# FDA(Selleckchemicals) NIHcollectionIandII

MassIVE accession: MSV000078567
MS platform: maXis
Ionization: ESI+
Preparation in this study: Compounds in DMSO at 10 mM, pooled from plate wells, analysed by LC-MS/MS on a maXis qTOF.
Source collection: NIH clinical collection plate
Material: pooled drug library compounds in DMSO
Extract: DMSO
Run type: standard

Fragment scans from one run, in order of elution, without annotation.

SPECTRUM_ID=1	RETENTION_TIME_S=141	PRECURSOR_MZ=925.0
678.0|4
723.1|2
728.8|2
752.4|2
766.2|2
790.0|4
791.0|4
901.0|2
922.0|100
923.0|23
END

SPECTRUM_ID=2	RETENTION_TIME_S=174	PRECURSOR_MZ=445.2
222.1|1
279.1|1
281.1|1
283.1|5
284.1|2
286.1|1
293.1|1
296.1|1
297.1|4
298.1|2
306.1|1
311.1|1
312.1|1
323.1|3
356.1|1
357.1|1
358.1|14
359.1|3
359.3|1
360.1|1
369.5|1
370.1|1
384.2|4
385.2|3
396.1|1
443.2|1
445.2|100
445.3|1
END

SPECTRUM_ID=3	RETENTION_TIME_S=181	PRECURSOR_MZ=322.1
144.1|7
147.1|6
175.1|9
176.1|7
180.9|6
206.0|5
235.0|5
236.0|5
236.0|6
237.0|5
239.0|6
247.1|6
254.0|18
255.0|24
257.0|15
264.0|21
265.0|6
265.0|16
266.0|10
267.0|5
277.0|5
289.0|6
297.0|5
318.1|10
319.1|5
320.1|9
322.1|100
322.2|5
END

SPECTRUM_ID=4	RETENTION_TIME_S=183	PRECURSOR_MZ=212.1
63.3|2
86.6|2
91.1|3
93.0|2
95.0|2
105.3|2
111.1|2
112.5|2
118.1|3
120.0|11
121.0|2
130.6|2
135.0|2
151.1|2
163.7|2
168.1|2
170.1|2
180.1|3
183.1|2
183.1|2
190.2|2
196.1|2
196.1|2
197.1|2
210.1|3
210.4|2
211.7|2
212.1|100
END

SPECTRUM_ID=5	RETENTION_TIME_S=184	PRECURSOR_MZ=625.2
75.7|3
97.5|4
106.1|3
174.0|3
195.1|4
196.9|3
213.0|4
250.0|4
251.1|4
257.0|3
282.2|6
301.8|4
304.0|3
315.1|4
327.1|4
329.1|7
342.1|4
343.1|6
343.7|4
344.1|100
345.1|29
346.1|45
347.1|11
363.1|5
364.1|6
365.1|4
494.8|4
625.2|65
END

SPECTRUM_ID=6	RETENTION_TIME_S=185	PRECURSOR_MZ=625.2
62.3|4
147.0|4
186.7|4
226.1|5
227.0|4
252.1|4
283.2|4
293.1|4
315.1|5
327.1|4
333.1|7
334.1|5
342.1|4
344.1|100
345.1|31
345.3|5
346.1|34
347.1|11
348.1|4
362.1|8
364.1|6
387.1|4
413.6|4
420.9|5
542.8|4
550.5|4
608.4|4
625.2|71
END

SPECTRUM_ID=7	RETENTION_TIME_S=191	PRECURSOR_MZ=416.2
48.7|7
106.5|7
114.3|7
133.1|6
146.0|6
159.1|11
160.1|6
175.1|7
176.1|9
177.0|6
186.1|13
199.1|6
201.1|6
211.1|10
212.1|6
235.0|6
241.1|100
242.1|29
243.1|24
288.9|7
346.1|11
354.5|8
357.4|6
361.7|6
413.3|9
413.7|6
416.1|8
416.2|53
END

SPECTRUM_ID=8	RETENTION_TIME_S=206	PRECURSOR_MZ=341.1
77.9|6
93.0|7
105.0|7
185.9|7
187.1|8
188.9|7
190.9|6
199.1|7
211.1|9
257.0|11
263.1|7
271.1|10
272.2|6
281.2|6
297.1|6
298.1|6
315.2|7
339.2|6
341.1|100
END

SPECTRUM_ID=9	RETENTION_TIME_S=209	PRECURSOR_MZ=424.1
46.7|2
75.0|2
105.3|2
141.1|2
155.0|2
160.0|4
182.0|58
183.0|6
184.0|6
223.6|3
243.1|4
248.1|9
249.1|3
262.1|4
265.1|100
266.1|13
267.1|5
268.0|2
283.1|2
284.1|3
300.5|2
306.1|6
324.1|2
352.1|2
368.1|3
380.1|6
396.1|2
424.1|47
END

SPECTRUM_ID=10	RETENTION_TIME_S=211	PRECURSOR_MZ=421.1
73.1|4
83.5|4
113.4|4
139.9|4
146.8|4
160.0|7
177.1|4
182.0|90
183.0|8
184.0|4
186.1|6
237.1|5
243.1|7
248.1|14
262.1|8
265.1|100
266.1|4
283.1|7
300.5|4
306.1|5
315.0|4
357.0|4
381.5|4
396.1|7
400.2|6
402.1|5
419.3|4
421.1|4
END

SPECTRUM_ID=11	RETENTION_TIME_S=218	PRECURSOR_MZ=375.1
290.0|1
351.9|1
360.1|1
375.1|100
END

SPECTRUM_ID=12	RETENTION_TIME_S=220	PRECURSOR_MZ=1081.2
375.0|2
375.1|100
376.1|17
377.1|46
378.1|6
727.1|5
728.1|2
729.1|9
730.1|4
732.1|3
751.1|2
END

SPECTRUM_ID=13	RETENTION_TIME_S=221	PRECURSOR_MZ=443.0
375.1|100
377.1|46
403.0|47
406.5|46
424.9|57
425.1|47
443.3|55
END

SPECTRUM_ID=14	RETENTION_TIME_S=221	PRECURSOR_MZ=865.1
444.0|100
445.0|22
446.0|7
447.0|3
462.0|20
463.0|10
865.1|7
END

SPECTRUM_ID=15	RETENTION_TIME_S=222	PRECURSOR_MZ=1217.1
373.0|16
374.0|6
375.1|100
376.1|17
376.2|3
377.1|29
377.2|3
378.1|8
391.1|2
393.1|2
395.1|2
442.3|2
444.0|13
445.0|8
462.0|3
529.0|3
794.1|5
796.1|13
797.1|4
798.1|4
799.1|3
800.1|3
865.1|3
866.1|5
867.1|4
END

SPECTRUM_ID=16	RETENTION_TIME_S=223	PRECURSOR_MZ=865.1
422.1|4
444.0|100
444.9|2
445.0|16
446.0|16
447.0|6
462.0|19
463.0|5
484.0|2
522.5|2
865.1|4
END

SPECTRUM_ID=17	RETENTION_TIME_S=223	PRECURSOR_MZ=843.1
91.1|7
105.0|5
205.9|6
223.9|5
260.1|8
261.1|9
271.0|18
272.0|5
272.1|6
282.0|8
287.0|7
288.0|5
337.0|5
343.1|5
345.0|5
348.3|5
357.0|6
359.0|5
375.9|5
387.0|5
405.0|14
422.0|100
422.1|12
423.0|41
424.0|20
596.5|7
685.9|5
750.8|6
END

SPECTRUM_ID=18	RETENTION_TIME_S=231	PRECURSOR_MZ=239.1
85.3|6
108.0|4
111.1|4
116.0|5
135.0|5
181.1|4
188.0|5
188.1|5
189.1|4
189.6|4
195.1|4
195.6|5
196.1|6
196.6|5
200.0|4
203.6|5
207.1|5
211.1|5
213.9|5
217.1|5
224.1|8
224.6|5
225.1|6
237.1|4
239.0|4
239.1|100
239.2|5
239.5|4
END

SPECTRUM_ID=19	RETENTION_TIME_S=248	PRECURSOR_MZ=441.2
132.1|8
165.0|11
166.0|9
191.0|15
191.1|7
204.1|7
207.9|6
208.1|100
209.1|23
210.1|7
210.3|5
234.1|34
331.2|8
397.1|7
441.1|12
441.3|6
END

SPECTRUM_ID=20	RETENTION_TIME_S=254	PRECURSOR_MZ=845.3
84.4|6
146.9|6
185.1|12
187.1|13
201.0|55
201.3|5
203.0|22
204.0|11
250.0|7
254.1|5
267.1|7
279.2|10
280.2|8
313.1|13
389.2|53
390.2|21
391.2|24
392.2|11
453.1|100
454.1|33
455.1|91
456.1|29
457.1|24
458.1|11
804.7|5
843.3|12
843.4|6
845.3|25
END

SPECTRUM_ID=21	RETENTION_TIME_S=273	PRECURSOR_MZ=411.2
62.5|2
98.5|2
100.1|10
135.0|2
152.1|3
189.6|3
201.0|2
203.1|2
220.1|2
242.1|4
243.1|2
253.1|3
254.1|4
255.1|2
279.1|2
297.1|3
298.1|3
306.7|2
341.2|2
349.3|2
378.1|2
380.6|2
407.2|2
408.1|3
408.2|100
409.0|3
409.2|72
411.2|3
END

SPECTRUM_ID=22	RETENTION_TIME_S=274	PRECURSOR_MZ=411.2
100.1|7
101.1|3
138.0|3
152.1|4
179.1|3
191.1|3
192.1|3
201.0|5
220.1|4
241.1|3
242.1|5
257.9|3
266.5|4
268.1|3
270.1|5
270.1|4
271.1|4
298.1|4
306.9|3
307.1|3
309.1|4
335.1|3
342.4|3
370.2|3
396.9|3
408.2|100
408.9|3
409.2|77
END

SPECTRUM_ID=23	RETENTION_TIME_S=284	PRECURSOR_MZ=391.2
115.1|6
115.1|6
118.7|4
131.7|5
160.9|7
165.1|11
166.1|18
169.1|5
201.0|100
202.1|13
203.0|22
204.0|10
218.9|5
257.1|5
281.0|6
304.9|5
346.2|4
361.0|5
391.2|9
391.3|6
END

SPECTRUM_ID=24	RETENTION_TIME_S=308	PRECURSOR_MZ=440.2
70.6|4
133.0|3
154.4|4
178.1|6
193.7|3
219.1|3
233.0|2
235.1|3
250.1|3
253.1|3
269.1|3
275.1|4
276.1|2
296.1|3
329.2|3
333.5|3
339.0|4
371.1|3
374.2|3
377.8|3
397.2|3
401.8|3
415.2|3
440.2|100
END

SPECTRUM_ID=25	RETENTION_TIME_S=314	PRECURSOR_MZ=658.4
92.4|8
132.1|6
133.9|6
135.1|6
159.1|6
175.1|6
187.1|8
199.1|7
228.1|8
241.1|65
242.1|22
243.1|31
244.2|6
310.1|7
310.2|10
354.9|7
372.9|8
386.9|6
416.2|6
419.2|8
485.3|13
510.8|6
522.7|6
546.9|9
580.2|7
618.7|6
633.0|6
658.3|100
END

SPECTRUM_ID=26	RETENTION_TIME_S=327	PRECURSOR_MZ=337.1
135.0|4
149.0|4
159.4|4
165.2|4
175.1|5
212.9|5
213.1|4
219.1|4
220.1|4
238.9|3
241.1|6
243.1|5
243.2|5
252.6|6
277.8|4
334.2|4
337.1|100
337.2|5
END

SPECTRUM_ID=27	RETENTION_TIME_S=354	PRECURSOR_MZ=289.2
83.8|5
110.6|5
165.1|6
177.0|7
197.0|5
198.9|4
216.1|4
221.9|4
231.9|3
233.1|38
234.1|3
238.4|4
251.1|7
261.9|4
289.2|100
END

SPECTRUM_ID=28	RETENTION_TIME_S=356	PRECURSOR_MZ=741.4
52.1|10
129.0|8
159.0|8
175.1|8
200.2|10
226.9|12
241.1|67
242.1|34
243.1|23
310.2|11
352.9|8
398.8|7
422.3|8
484.3|5
485.3|6
545.9|8
652.8|7
656.3|7
656.8|9
657.4|7
658.4|15
659.4|12
672.2|7
725.9|9
741.4|100
741.5|6
END

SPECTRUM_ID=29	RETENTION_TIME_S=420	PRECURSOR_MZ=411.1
102.0|5
119.8|6
141.0|5
224.1|4
238.8|6
270.9|4
277.9|6
283.7|5
297.2|5
301.1|4
307.0|4
320.6|5
320.9|5
339.2|5
343.2|5
350.9|5
352.2|4
362.4|4
371.2|8
371.8|5
376.7|5
391.9|5
393.3|4
395.6|5
408.2|5
409.3|5
411.1|100
END

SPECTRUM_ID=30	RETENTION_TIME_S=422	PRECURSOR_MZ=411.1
98.7|3
111.5|2
138.1|2
144.5|2
149.9|2
175.0|3
210.0|2
216.9|2
241.2|2
243.8|2
283.0|2
301.1|8
349.4|3
360.9|2
366.4|2
370.1|2
371.2|4
381.5|2
387.9|2
394.3|2
404.9|2
408.2|1
411.1|100
411.3|2
END

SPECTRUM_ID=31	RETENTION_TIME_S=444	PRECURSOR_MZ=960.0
135.0|7
135.1|10
226.9|10
415.0|8
560.8|8
653.9|9
794.6|8
837.2|10
839.4|10
848.8|8
860.3|8
866.9|8
871.7|10
879.8|8
885.3|9
948.3|8
960.0|100
END

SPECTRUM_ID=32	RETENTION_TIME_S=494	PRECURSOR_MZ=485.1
58.3|2
150.0|2
203.9|2
270.0|2
274.7|2
285.8|2
295.8|2
301.8|2
302.1|2
431.3|2
446.3|2
464.3|2
477.0|2
481.4|2
482.3|2
483.3|1
483.5|2
485.0|2
485.1|2
485.1|100
485.5|1
END

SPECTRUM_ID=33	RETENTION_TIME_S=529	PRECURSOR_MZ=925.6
133.0|6
159.0|5
227.0|16
242.9|5
378.8|6
454.0|6
483.0|5
566.0|5
566.9|4
606.8|5
678.0|7
689.4|4
719.9|4
790.0|5
844.9|5
922.0|100
922.2|6
923.0|25
924.0|7
925.6|3
END

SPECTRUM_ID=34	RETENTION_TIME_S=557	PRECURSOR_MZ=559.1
194.4|1
200.9|1
202.7|2
205.9|2
224.1|1
288.2|1
288.9|1
301.2|2
331.1|1
374.8|1
420.0|1
420.9|1
424.7|1
486.4|2
523.3|2
525.3|2
541.3|1
556.3|1
559.1|100
559.3|2
559.3|3
559.4|4
559.5|1
END

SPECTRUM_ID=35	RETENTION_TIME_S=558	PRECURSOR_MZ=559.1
177.1|1
220.9|3
227.0|2
227.0|1
240.0|1
242.7|2
288.9|1
289.5|1
301.2|1
302.2|2
344.3|1
352.9|1
358.1|1
362.8|1
424.9|1
430.6|1
431.1|1
433.5|1
451.3|1
464.0|2
481.1|2
493.1|2
495.0|1
538.8|1
555.8|2
556.6|1
559.1|100
559.4|2
END

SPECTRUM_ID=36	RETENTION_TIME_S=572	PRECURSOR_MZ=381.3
88.3|5
104.9|4
123.1|4
159.0|4
200.0|5
227.0|4
281.9|4
350.1|6
379.2|4
381.3|100
381.4|3
381.4|4
END

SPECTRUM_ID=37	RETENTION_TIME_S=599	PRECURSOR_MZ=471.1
116.1|8
146.1|4
148.0|4
172.1|30
173.1|8
174.1|3
204.1|4
240.0|5
268.0|7
281.7|4
286.0|4
288.0|8
309.9|4
329.8|4
337.3|4
356.1|4
369.0|3
381.8|5
393.8|4
407.6|4
438.8|4
460.0|3
468.4|4
469.3|3
471.1|100
471.3|7
END

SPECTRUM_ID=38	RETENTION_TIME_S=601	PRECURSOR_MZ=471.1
116.0|2
116.1|5
117.1|2
119.1|2
128.1|2
140.1|2
169.6|2
172.1|23
173.1|6
195.0|2
218.4|2
234.0|2
285.3|2
286.0|4
287.0|2
288.0|2
289.0|3
289.2|2
307.8|2
333.2|2
337.8|2
397.2|2
404.6|2
469.3|2
469.4|3
471.1|100
471.2|2
471.3|4
END

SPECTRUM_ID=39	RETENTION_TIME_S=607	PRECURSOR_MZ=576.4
89.1|5
106.3|5
216.9|5
220.9|5
221.1|5
227.0|14
232.1|5
242.9|4
276.2|6
279.1|6
294.9|6
298.2|4
306.9|4
358.3|5
361.2|5
362.8|5
362.9|5
402.3|4
515.9|6
530.9|5
565.9|4
570.1|4
573.9|5
574.4|5
574.4|10
576.0|5
576.4|100
576.5|6
END

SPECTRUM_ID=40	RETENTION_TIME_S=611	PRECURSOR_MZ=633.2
141.0|2
159.0|9
222.2|2
227.0|10
227.9|3
235.2|3
267.7|2
294.9|2
296.1|2
359.1|2
362.9|10
372.1|2
410.1|2
415.5|2
430.9|23
431.9|3
498.9|3
510.3|2
541.8|2
566.9|2
599.4|2
600.4|2
627.5|2
630.6|2
630.9|2
631.4|4
633.1|100
633.4|6
END

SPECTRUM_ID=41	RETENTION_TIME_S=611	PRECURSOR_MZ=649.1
159.0|8
226.9|19
242.9|10
244.9|6
329.2|7
358.2|8
362.9|5
378.9|6
379.9|6
417.0|7
430.9|17
446.9|7
474.5|6
538.3|7
580.9|6
583.3|6
583.9|9
645.4|7
647.2|7
647.2|7
647.4|15
647.5|7
649.0|8
649.1|100
649.4|7
END

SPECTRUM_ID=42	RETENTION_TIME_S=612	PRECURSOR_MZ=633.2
91.0|2
130.4|2
159.0|7
210.4|2
226.9|9
352.3|2
356.1|2
362.9|11
363.9|2
371.0|2
371.1|3
420.2|2
420.9|3
430.9|7
448.1|2
477.2|2
498.9|6
501.0|2
539.8|2
566.9|2
567.9|2
582.8|2
598.4|2
598.9|2
631.4|2
633.1|2
633.1|100
633.4|4
END

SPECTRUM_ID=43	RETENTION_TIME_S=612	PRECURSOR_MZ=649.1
159.0|6
185.9|7
227.0|14
447.9|8
466.0|6
493.2|6
497.4|5
514.8|5
515.9|5
517.9|5
567.3|6
603.0|7
616.9|6
647.4|11
649.1|100
END

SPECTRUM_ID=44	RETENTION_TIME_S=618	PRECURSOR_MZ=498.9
159.0|19
162.9|6
188.1|6
227.0|100
228.0|6
228.0|6
229.0|7
263.2|8
362.9|18
399.2|8
430.9|12
455.1|7
457.1|6
467.3|5
467.8|7
495.6|12
496.3|15
496.8|7
497.3|6
END

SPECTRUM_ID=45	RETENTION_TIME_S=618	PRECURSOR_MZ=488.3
91.0|8
159.0|8
216.9|9
227.0|13
227.9|9
286.2|8
294.9|9
331.9|8
352.9|8
369.2|9
454.3|14
477.3|9
481.3|7
485.9|10
486.1|8
486.3|7
488.3|100
END

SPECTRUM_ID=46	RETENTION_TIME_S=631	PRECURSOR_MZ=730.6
122.9|7
157.3|8
170.9|9
174.9|6
184.9|8
227.0|19
242.9|7
255.9|7
275.1|7
315.2|7
342.3|8
360.3|9
362.2|7
362.9|8
393.1|6
393.3|100
393.9|7
394.3|16
395.3|6
396.3|7
430.9|6
442.9|8
493.9|9
548.1|7
688.4|6
727.5|6
728.7|6
END

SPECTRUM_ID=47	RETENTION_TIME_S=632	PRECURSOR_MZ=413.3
216.9|6
225.2|7
228.0|8
301.1|9
346.1|7
355.9|6
371.2|6
379.2|8
381.1|7
410.1|6
410.3|8
411.0|7
411.1|8
411.2|7
411.3|7
413.1|7
413.3|100
413.3|12
END

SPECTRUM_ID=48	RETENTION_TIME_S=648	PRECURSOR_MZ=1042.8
159.0|17
227.0|100
306.9|12
348.6|9
352.1|9
352.2|10
362.9|40
363.9|9
364.9|9
430.9|44
431.9|15
498.9|20
498.9|9
556.9|13
609.8|10
635.9|11
702.9|22
770.9|29
771.8|15
870.3|11
906.8|18
907.8|11
940.8|15
955.4|12
1008.8|9
1023.8|10
1025.2|10
1042.8|11
END

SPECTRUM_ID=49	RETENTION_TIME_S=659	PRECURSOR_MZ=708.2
227.0|12
229.1|7
235.1|7
294.9|7
301.2|6
369.3|7
388.2|5
406.8|6
411.1|6
430.9|15
432.9|6
447.9|5
494.0|6
509.0|6
568.9|6
597.2|8
643.2|6
647.9|6
691.2|7
692.0|6
702.9|9
704.9|6
705.5|10
706.0|8
706.2|8
706.5|9
708.2|100
708.3|7
END

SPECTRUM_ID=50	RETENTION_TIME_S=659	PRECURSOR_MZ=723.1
159.0|13
226.9|16
243.2|7
243.9|8
249.9|8
286.5|5
293.5|6
339.3|5
383.1|6
430.9|6
432.9|7
442.3|5
447.9|12
502.9|5
521.0|5
567.9|5
583.9|5
634.9|5
651.9|5
657.8|5
713.6|5
720.5|5
720.6|5
721.2|5
721.5|7
723.1|6
723.1|100
723.5|6
END

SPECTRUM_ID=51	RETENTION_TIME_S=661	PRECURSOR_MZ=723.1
159.0|6
177.0|3
201.0|4
202.9|4
227.0|9
228.0|5
234.2|5
243.9|4
264.9|4
277.1|4
312.3|4
341.2|4
449.9|3
475.9|4
505.3|4
515.8|4
515.9|4
516.8|4
685.4|4
705.8|6
713.9|3
719.4|4
719.5|5
720.2|3
720.5|4
721.5|6
723.1|100
723.5|4
END
